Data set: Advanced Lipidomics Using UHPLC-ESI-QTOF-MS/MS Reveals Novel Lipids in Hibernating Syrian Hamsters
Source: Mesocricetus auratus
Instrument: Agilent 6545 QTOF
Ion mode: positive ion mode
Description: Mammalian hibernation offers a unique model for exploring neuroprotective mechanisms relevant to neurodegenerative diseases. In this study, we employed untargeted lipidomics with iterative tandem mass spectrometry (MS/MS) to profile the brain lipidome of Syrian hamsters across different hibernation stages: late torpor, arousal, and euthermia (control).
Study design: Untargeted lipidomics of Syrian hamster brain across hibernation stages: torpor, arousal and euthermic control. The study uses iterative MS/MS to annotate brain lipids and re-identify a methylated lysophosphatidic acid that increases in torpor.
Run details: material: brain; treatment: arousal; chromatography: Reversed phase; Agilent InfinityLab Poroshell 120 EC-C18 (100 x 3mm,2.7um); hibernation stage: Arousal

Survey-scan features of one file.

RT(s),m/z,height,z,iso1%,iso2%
248,405.368,1.3e3,-,-,-
248,412.389,8.1e2,-,-,-
248,354.337,7.9e2,-,-,-
248,457.410,5.9e2,-,-,-
249,637.470,7.2e2,2,90,-
249,356.324,6.2e2,-,-,-
249,392.352,4.9e2,-,-,-
250,553.421,3.2e3,1,35,-
250,363.287,3.1e3,1,23,-
250,413.373,2.0e3,-,-,-
250,355.320,1.5e3,-,-,-
251,190.942,2.8e3,-,-,-
251,615.457,7.6e2,2,102,-
252,397.271,2.4e3,-,-,-
252,783.663,1.7e3,-,-,-
252,536.374,7.0e2,-,-,-
252,414.371,5.9e2,-,-,-
252,246.928,5.6e2,-,-,-
252,115.087,5.6e2,-,-,-
252,242.977,5.3e2,-,-,-
253,593.442,6.7e2,-,-,-
253,240.153,6.5e2,-,-,-
253,521.120,5.0e2,-,-,-
253,703.536,5.0e2,-,-,-
253,554.460,4.9e2,-,-,-
254,340.393,3.3e3,1,26,-
254,365.302,2.1e3,-,-,-
254,552.402,9.2e2,-,-,-
254,455.348,5.8e2,-,-,-
254,1168.849,5.4e2,-,-,-
255,525.425,9.6e2,-,-,-
255,571.431,8.7e2,2,63,-
255,449.394,7.9e2,-,-,-
255,1124.823,6.9e2,-,-,-
255,480.423,6.6e2,-,-,-
255,484.410,5.5e2,-,-,-
256,369.384,3.5e3,-,-,-
256,214.253,1.3e3,-,-,-
256,538.144,1.0e3,-,-,-
256,656.529,5.2e2,-,-,-
257,228.178,9.5e2,-,-,-
257,1080.797,6.1e2,-,-,-
257,466.368,5.6e2,-,-,-
257,549.416,5.5e2,-,-,-
257,288.289,5.2e2,-,-,-
257,107.071,5.0e2,-,-,-
258,455.384,1.4e3,-,-,-
258,372.345,1.1e3,-,-,-
258,578.416,9.7e2,-,-,-
258,338.255,6.9e2,-,-,-
258,409.183,5.2e2,-,-,-
259,445.120,3.7e3,-,-,-
259,667.175,3.3e3,1,47,52
259,371.101,3.0e3,1,35,-
259,456.368,2.7e3,1,40,-
259,106.966,2.3e3,-,-,-
259,223.064,2.1e3,-,-,-
259,439.342,2.0e3,1,29,-
259,297.082,1.5e3,-,-,-
259,685.186,1.4e3,-,-,-
259,188.968,1.3e3,-,-,-
259,821.514,9.7e2,-,-,-
259,429.088,8.3e2,-,-,-
259,314.305,7.8e2,-,-,-
259,210.197,6.8e2,-,-,-
259,351.330,6.2e2,-,-,-
259,573.411,6.1e2,-,-,-
259,568.477,6.0e2,-,-,-
259,561.297,5.4e2,-,-,-
259,126.127,5.0e2,-,-,-
259,170.118,4.9e2,-,-,-
260,747.592,3.1e3,1,49,-
260,409.320,2.7e3,1,25,-
260,423.338,2.4e3,-,-,-
260,279.158,2.2e3,-,-,-
260,457.285,1.9e3,-,-,-
260,463.303,1.8e3,-,-,-
260,267.269,1.8e3,-,-,-
260,769.573,1.4e3,1,49,-
260,113.133,1.3e3,-,-,-
260,167.034,1.2e3,-,-,-
260,539.286,1.0e3,-,-,-
260,196.181,1.0e3,-,-,-
260,485.282,8.3e2,-,-,-
260,140.069,7.1e2,-,-,-
260,803.545,6.9e2,-,-,-
260,320.294,5.3e2,-,-,-
260,586.465,5.2e2,-,-,-
260,555.471,5.0e2,-,-,-
260,345.232,5.0e2,-,-,-
261,395.305,3.1e3,1,20,-
261,443.305,1.5e3,1,37,-
261,429.289,1.4e3,1,37,-
261,457.321,1.2e3,-,-,-
261,437.352,1.1e3,-,-,-
261,1036.770,8.4e2,1,57,-
261,536.372,7.3e2,-,-,-
261,519.379,7.0e2,-,-,-
261,559.428,6.2e2,-,-,-
261,700.554,5.6e2,-,-,-
261,459.328,5.1e2,-,-,-
262,413.266,2.4e3,1,30,23
262,782.666,1.2e3,-,-,-
262,361.223,7.8e2,-,-,-
262,528.436,5.7e2,-,-,-
262,499.409,5.1e2,-,-,-
262,481.430,4.9e2,-,-,-
263,481.399,1.8e3,-,-,-
263,421.360,6.9e2,-,-,-
263,992.744,6.5e2,1,95,-
263,172.097,5.4e2,-,-,-
263,311.183,5.1e2,-,-,-
264,463.316,9.4e2,-,-,-
264,259.190,9.3e2,-,-,-
264,101.060,8.5e2,-,-,-
264,211.143,6.1e2,-,-,-
264,400.378,5.3e2,-,-,-
264,334.223,5.0e2,-,-,-
265,393.295,3.5e3,1,23,-
265,443.344,1.1e3,-,-,-
265,388.341,1.0e3,-,-,-
265,129.054,1.0e3,-,-,-
265,948.718,1.0e3,1,52,-
265,111.044,8.2e2,-,-,-
265,436.396,7.2e2,-,-,-
265,599.461,5.1e2,-,-,-
266,401.346,1.2e3,-,-,-
266,416.372,7.0e2,-,-,-
266,524.450,6.5e2,-,-,-
266,825.185,5.9e2,1,76,-
266,703.510,5.8e2,-,-,-
266,784.157,5.4e2,-,-,-
266,615.454,5.0e2,-,-,-
266,137.107,5.0e2,-,-,-
267,163.968,1.1e3,-,-,-
267,164.924,1.0e3,-,-,-
267,659.481,6.4e2,-,-,-
267,893.257,5.4e2,1,83,78
268,370.387,9.8e2,-,-,-
268,904.692,9.0e2,1,65,-
268,170.998,8.4e2,-,-,-
269,363.310,7.8e2,-,-,-
269,527.402,5.2e2,-,-,-
270,860.666,1.0e3,-,-,-
270,702.535,9.2e2,-,-,-
270,659.510,7.2e2,-,-,-
270,165.965,6.2e2,-,-,-
270,790.587,5.4e2,-,-,-
270,461.361,5.0e2,-,-,-
270,374.328,4.9e2,-,-,-
273,816.639,8.6e2,1,62,-
273,472.410,7.5e2,-,-,-
273,392.357,5.0e2,-,-,-
273,861.668,4.8e2,-,-,-
274,262.981,7.7e2,-,-,-
275,893.257,1.9e3,1,75,60
275,852.229,1.4e3,1,80,59
275,688.160,1.3e3,-,-,-
275,531.371,9.8e2,-,-,-
276,603.451,1.4e3,-,-,-
276,772.613,8.6e2,1,61,-
276,270.315,7.8e2,-,-,-
276,567.379,7.0e2,-,-,-
276,381.339,5.9e2,-,-,-
276,465.331,5.5e2,-,-,-
276,484.385,5.2e2,-,-,-
277,114.110,8.8e2,-,-,-
277,372.345,5.5e2,-,-,-
277,149.100,5.4e2,-,-,-
277,766.464,5.3e2,-,-,-
277,436.267,5.1e2,-,-,-
278,358.368,1.0e3,-,-,-
278,825.521,6.6e2,-,-,-
280,728.587,1.1e3,1,44,-
280,547.365,5.6e2,-,-,-
281,593.157,1.3e3,-,-,-
281,371.101,9.4e2,-,-,-
281,435.347,5.5e2,-,-,-
281,252.159,5.3e2,-,-,-
282,441.403,4.8e2,-,-,-
283,684.561,1.1e3,1,48,-
283,464.318,5.1e2,-,-,-
283,281.295,5.1e2,-,-,-
284,934.639,1.7e3,1,59,-
284,975.666,1.3e3,1,73,-
285,131.162,8.8e2,-,-,-
285,325.228,7.4e2,-,-,-
285,385.179,7.3e2,-,-,-
285,703.537,4.9e2,-,-,-
286,824.517,1.2e3,-,-,-
286,597.514,5.2e2,-,-,-
287,640.535,1.2e3,1,46,-
287,272.945,5.5e2,-,-,-
287,822.564,5.0e2,-,-,-
287,214.982,4.9e2,-,-,-
288,241.039,6.7e2,-,-,-
288,103.955,6.0e2,-,-,-
289,213.009,1.3e3,-,-,-
289,455.348,5.5e2,-,-,-
289,371.228,4.9e2,-,-,-
290,741.195,3.0e3,1,69,58
290,371.102,9.4e2,-,-,-
290,441.297,8.2e2,-,-,-
290,553.488,6.6e2,-,-,-
290,297.082,5.8e2,-,-,-
290,151.121,5.3e2,-,-,-
290,790.580,5.2e2,-,-,-
290,223.064,4.9e2,-,-,-
291,612.163,3.1e3,-,-,-
291,613.164,2.1e3,-,-,-
291,614.162,1.6e3,1,36,-
291,148.954,1.2e3,-,-,-
291,596.509,9.6e2,-,-,-
291,242.977,6.8e2,-,-,-
291,159.036,4.8e2,-,-,-
292,489.397,6.1e2,-,-,-
294,478.372,1.3e3,-,-,-
294,385.273,7.6e2,-,-,-
294,552.195,5.9e2,-,-,-
294,190.125,5.5e2,-,-,-
295,421.327,5.7e2,-,-,-
296,399.349,1.3e3,-,-,-
296,552.483,1.2e3,-,-,-
296,298.346,1.0e3,-,-,-
296,967.275,6.9e2,1,69,54
296,372.346,4.9e2,-,-,-
298,477.368,3.0e3,-,-,-
298,228.984,6.1e2,-,-,-
298,849.506,5.5e2,-,-,-
299,1097.036,1.5e3,2,96,-
299,420.319,1.3e3,-,-,-
299,1140.999,1.2e3,2,94,-
299,396.394,8.7e2,-,-,-
299,586.460,5.0e2,-,-,-
300,1086.047,1.9e3,2,122,-
300,1108.029,1.4e3,2,112,-
300,1119.019,1.2e3,2,125,-
300,1130.010,9.9e2,2,89,-
301,175.119,4.9e2,-,-,-
302,419.315,3.8e3,-,-,-
302,508.457,1.3e3,-,-,-
302,132.139,6.1e2,-,-,-
302,154.141,5.9e2,-,-,-
303,1098.016,4.1e3,2,103,-
303,1076.032,3.6e3,2,106,-
303,1109.007,3.3e3,2,114,-
303,1119.997,2.8e3,2,100,-
303,198.993,1.1e3,-,-,-
303,1131.489,1.0e3,-,-,-
303,1494.826,1.0e3,1,86,-
303,1213.969,9.4e2,2,101,-
303,573.462,7.2e2,1,41,-
303,1131.990,6.3e2,-,-,-
303,361.223,5.7e2,-,-,-
303,440.358,5.3e2,-,-,-
304,461.430,9.1e2,-,-,-
304,1472.844,6.5e2,1,87,-
305,477.310,6.4e2,-,-,-
306,529.421,7.2e2,-,-,-
306,491.384,6.9e2,-,-,-
306,457.408,6.3e2,-,-,-
306,790.587,5.4e2,-,-,-
307,409.327,2.4e3,1,29,-
307,968.276,1.4e3,1,97,45
307,967.275,1.3e3,-,-,-
307,423.344,1.1e3,-,-,-
307,926.248,1.0e3,1,86,-
307,425.305,8.6e2,-,-,-
307,792.573,7.1e2,-,-,-
307,466.371,5.3e2,-,-,-
307,929.245,4.9e2,-,-,-
309,138.055,5.8e2,-,-,-
309,465.434,5.0e2,-,-,-
310,488.394,1.4e3,-,-,-
310,762.180,1.0e3,1,66,74
310,433.331,7.3e2,-,-,-
310,509.461,5.6e2,-,-,-
310,435.347,5.2e2,-,-,-
311,582.207,1.0e3,-,-,-
311,269.035,5.0e2,-,-,-
312,152.107,8.3e2,-,-,-
313,776.576,9.5e2,1,57,-
313,421.360,5.2e2,-,-,-
314,464.430,1.3e3,-,-,-
314,420.404,9.2e2,1,40,-
314,463.377,6.0e2,-,-,-
314,122.054,5.7e2,-,-,-
316,309.227,8.9e2,-,-,-
316,131.006,5.5e2,-,-,-
317,475.426,7.5e2,-,-,-
317,180.126,5.6e2,-,-,-
317,172.096,5.3e2,-,-,-
318,104.992,1.3e3,-,-,-
318,484.383,4.9e2,-,-,-
319,880.512,3.1e3,1,54,-
319,252.123,5.3e2,-,-,-
320,902.494,9.6e2,1,63,-
320,413.363,5.5e2,-,-,-
321,133.086,6.4e2,-,-,-
323,951.494,6.2e2,2,86,-
323,973.471,6.0e2,2,129,-
324,962.482,8.3e2,2,59,-
324,940.499,7.0e2,-,-,-
324,984.458,5.4e2,2,95,-
326,597.486,8.7e2,-,-,-
326,631.484,8.0e2,-,-,-
326,493.416,6.7e2,-,-,-
326,345.232,5.8e2,-,-,-
326,1004.459,5.1e2,1,67,-
326,210.113,4.9e2,-,-,-
327,930.484,1.6e3,2,112,-
327,919.493,1.5e3,2,109,-
327,534.499,1.2e3,1,43,-
327,1566.848,5.6e2,1,90,-
327,366.140,5.6e2,-,-,-
328,815.213,2.0e3,1,82,56
328,371.100,5.9e2,-,-,-
330,856.512,1.0e3,1,43,-
330,711.496,7.7e2,-,-,-
331,657.498,8.7e2,-,-,-
332,952.467,3.8e3,2,107,-
332,1181.750,3.6e3,1,65,27
332,1203.732,3.3e3,1,59,24
332,963.458,3.1e3,2,94,-
332,1057.429,1.1e3,2,108,-
332,1046.438,7.9e2,2,114,-
332,985.440,5.2e2,-,-,-
332,320.294,4.9e2,-,-,-
332,1384.829,4.9e2,-,-,-
333,974.449,1.9e3,2,92,-
333,728.600,9.0e2,-,-,-
333,652.411,6.1e2,-,-,-
333,274.092,5.0e2,-,-,-
333,272.944,4.8e2,-,-,-
334,178.124,1.1e3,-,-,-
334,603.508,6.7e2,-,-,-
334,469.434,5.8e2,-,-,-
335,686.182,4.2e3,1,65,50
335,727.208,5.3e2,-,-,-
335,466.371,4.9e2,-,-,-
336,509.431,1.5e3,1,40,23
336,700.570,6.8e2,-,-,-
336,240.153,5.0e2,-,-,-
336,167.964,4.8e2,-,-,-
336,185.013,4.8e2,-,-,-
337,505.396,4.2e3,1,44,-
337,230.957,1.2e3,-,-,-
337,714.586,6.3e2,1,68,-
338,120.983,5.0e2,-,-,-
339,440.409,9.4e2,-,-,-
339,400.347,6.0e2,-,-,-
340,623.503,1.0e3,1,36,-
340,626.214,5.8e2,-,-,-
341,508.481,5.9e2,-,-,-
341,382.281,5.0e2,-,-,-
342,447.347,3.4e3,1,36,-
342,119.050,5.3e2,-,-,-
342,440.357,5.3e2,-,-,-
344,534.499,1.5e3,1,41,-
344,129.109,7.0e2,-,-,-
344,664.457,6.5e2,-,-,-
345,484.412,5.7e2,-,-,-
345,467.456,4.9e2,-,-,-
346,485.432,2.5e3,1,34,-
346,427.379,1.2e3,-,-,-
347,726.588,1.2e3,1,66,-
347,1100.062,1.0e3,2,131,-
347,469.328,7.8e2,-,-,-
347,1122.046,7.7e2,2,147,-
347,1111.053,6.8e2,2,102,-
347,748.566,5.8e2,-,-,-
347,1144.027,5.2e2,2,133,-
347,766.536,4.8e2,-,-,-
348,1042.294,1.2e3,1,101,55
348,1000.267,8.5e2,1,95,75
348,1133.034,6.5e2,2,135,-
348,131.006,6.1e2,-,-,-
348,238.144,5.4e2,-,-,-
349,469.364,1.3e3,1,44,-
349,1041.293,9.9e2,-,-,-
349,385.346,9.1e2,-,-,-
349,138.091,5.2e2,-,-,-
350,425.338,1.3e3,-,-,-
350,489.403,5.1e2,-,-,-
351,657.234,1.4e3,1,34,-
351,883.532,1.4e3,1,53,-
351,152.143,5.9e2,-,-,-
351,484.384,5.4e2,-,-,-
352,623.503,2.5e3,1,34,-
352,1079.057,1.5e3,2,113,-
352,1090.049,1.4e3,2,94,-
352,1101.038,1.4e3,2,128,-
352,905.514,1.2e3,1,39,-
352,1123.022,1.1e3,2,88,-
352,268.998,9.8e2,-,-,-
352,1134.013,9.6e2,2,89,-
352,562.566,8.4e2,-,-,-
352,367.270,7.4e2,-,-,-
352,927.496,6.8e2,-,-,-
352,900.560,6.1e2,-,-,-
